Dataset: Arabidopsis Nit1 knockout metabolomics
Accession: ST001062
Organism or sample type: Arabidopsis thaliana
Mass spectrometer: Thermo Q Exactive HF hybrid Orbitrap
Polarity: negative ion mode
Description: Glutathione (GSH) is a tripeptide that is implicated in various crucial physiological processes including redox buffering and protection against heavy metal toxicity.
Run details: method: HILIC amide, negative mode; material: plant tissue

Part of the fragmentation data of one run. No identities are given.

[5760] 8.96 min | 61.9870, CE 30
strong (>30%): 61.9870

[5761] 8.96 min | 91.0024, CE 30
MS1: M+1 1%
strong (>30%): 56.5279 62.4730 80.4536 83.8738

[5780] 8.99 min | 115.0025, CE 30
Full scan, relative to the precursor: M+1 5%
strong (>30%): 71.0126
medium (5-30%): 115.0022
weak (<5%): 62.7847 72.8236 73.2762 76.5349 102.2552 102.3724 105.8736 109.2064

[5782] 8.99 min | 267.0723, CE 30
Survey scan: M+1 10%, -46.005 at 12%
strong (>30%): 113.0232 267.0726
medium (5-30%): 59.0126 71.0126 75.0075 85.0280 87.0074 89.0231 99.0076 249.0625
weak (<5%): 95.0127 101.0231 129.0189 175.0240 179.0380 196.8942 207.0516

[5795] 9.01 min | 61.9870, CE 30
strong (>30%): 61.9870

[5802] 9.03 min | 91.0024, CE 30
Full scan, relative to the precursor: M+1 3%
strong (>30%): 62.3454 75.7430 76.5620 77.8072

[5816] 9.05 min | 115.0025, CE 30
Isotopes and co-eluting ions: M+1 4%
strong (>30%): 71.0126
medium (5-30%): 115.0026
weak (<5%): 68.0897 87.9598

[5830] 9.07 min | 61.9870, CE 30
strong (>30%): 61.9870

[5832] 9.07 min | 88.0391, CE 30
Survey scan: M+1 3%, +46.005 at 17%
strong (>30%): 88.0391
weak (<5%): 71.0127

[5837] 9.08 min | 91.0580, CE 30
strong (>30%): 91.0580
weak (<5%): 66.2104 67.7161

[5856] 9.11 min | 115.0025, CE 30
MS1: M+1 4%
strong (>30%): 71.0125
medium (5-30%): 115.0023

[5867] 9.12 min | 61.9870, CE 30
strong (>30%): 61.9870

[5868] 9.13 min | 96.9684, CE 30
strong (>30%): 78.9577
medium (5-30%): 96.9684

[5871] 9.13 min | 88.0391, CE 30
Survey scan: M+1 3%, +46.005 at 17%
strong (>30%): 88.0391
weak (<5%): 53.5535 86.4582

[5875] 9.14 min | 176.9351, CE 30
strong (>30%): 78.9577 158.9245 176.9352

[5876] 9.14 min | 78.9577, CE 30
strong (>30%): 78.9577

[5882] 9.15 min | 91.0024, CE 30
strong (>30%): 85.5152

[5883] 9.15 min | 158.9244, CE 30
strong (>30%): 78.9577 158.9245

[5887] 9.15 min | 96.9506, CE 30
strong (>30%): 78.9578

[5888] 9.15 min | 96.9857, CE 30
strong (>30%): 78.9578

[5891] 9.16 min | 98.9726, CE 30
strong (>30%): 78.9578 80.9620
medium (5-30%): 98.9726

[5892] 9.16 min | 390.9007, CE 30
strong (>30%): 96.9684 131.0451 176.9353 194.9459 203.0669
medium (5-30%): 113.0346 218.1288 293.1003
weak (<5%): 92.8922 101.0230 108.9562 120.8591 173.0564

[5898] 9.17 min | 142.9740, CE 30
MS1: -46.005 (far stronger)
strong (>30%): 69.7125 73.0019 80.1268

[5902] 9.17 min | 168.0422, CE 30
strong (>30%): 78.9578
medium (5-30%): 168.0423

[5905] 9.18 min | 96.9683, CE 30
strong (>30%): 78.9577
medium (5-30%): 96.9684

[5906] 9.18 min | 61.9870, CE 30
strong (>30%): 61.9870

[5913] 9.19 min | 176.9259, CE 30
strong (>30%): 78.9577 158.9247

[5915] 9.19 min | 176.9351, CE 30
strong (>30%): 78.9578 158.9247 176.9355

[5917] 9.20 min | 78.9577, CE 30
strong (>30%): 78.9577
weak (<5%): 62.9627

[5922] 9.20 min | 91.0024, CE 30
strong (>30%): 55.2394 66.5291 75.4791

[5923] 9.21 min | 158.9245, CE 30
strong (>30%): 78.9578 158.9245
weak (<5%): 99.0075

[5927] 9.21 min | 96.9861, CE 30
strong (>30%): 78.9578

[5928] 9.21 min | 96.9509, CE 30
strong (>30%): 78.9578

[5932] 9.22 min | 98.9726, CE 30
strong (>30%): 78.9578 80.9620
medium (5-30%): 98.9727

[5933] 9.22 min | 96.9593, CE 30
strong (>30%): 78.9578

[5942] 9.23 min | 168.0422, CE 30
strong (>30%): 78.9578
medium (5-30%): 168.0424

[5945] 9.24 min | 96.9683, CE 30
strong (>30%): 78.9578
medium (5-30%): 96.9684

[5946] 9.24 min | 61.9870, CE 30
strong (>30%): 61.9870

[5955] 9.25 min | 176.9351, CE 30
strong (>30%): 78.9577 158.9245 176.9352

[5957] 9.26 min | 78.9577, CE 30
strong (>30%): 78.9578

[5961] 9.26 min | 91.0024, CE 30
strong (>30%): 52.3800 60.1000 61.2155

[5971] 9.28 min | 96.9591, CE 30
strong (>30%): 78.9578
weak (<5%): 96.9590

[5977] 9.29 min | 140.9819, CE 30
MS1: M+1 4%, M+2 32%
strong (>30%): 112.9869 140.9819
weak (<5%): 56.6178 57.2359 64.3724 66.7113 136.0327

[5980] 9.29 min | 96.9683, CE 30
strong (>30%): 78.9578
medium (5-30%): 96.9684

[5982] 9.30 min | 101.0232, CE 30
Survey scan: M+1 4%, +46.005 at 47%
strong (>30%): 59.0125 73.0281 101.0233
medium (5-30%): 62.9318 65.8893

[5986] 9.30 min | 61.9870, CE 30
strong (>30%): 61.9870

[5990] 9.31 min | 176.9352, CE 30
strong (>30%): 78.9578 158.9245 176.9353

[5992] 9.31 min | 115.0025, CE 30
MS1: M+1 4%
strong (>30%): 71.0125
medium (5-30%): 53.5692 53.5721 60.2449 67.1640 73.5530 103.5400 115.0022

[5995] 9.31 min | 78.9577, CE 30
strong (>30%): 78.9577

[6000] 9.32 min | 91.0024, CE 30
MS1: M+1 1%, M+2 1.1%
strong (>30%): 58.0957

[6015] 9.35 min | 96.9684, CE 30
strong (>30%): 78.9577
medium (5-30%): 96.9684
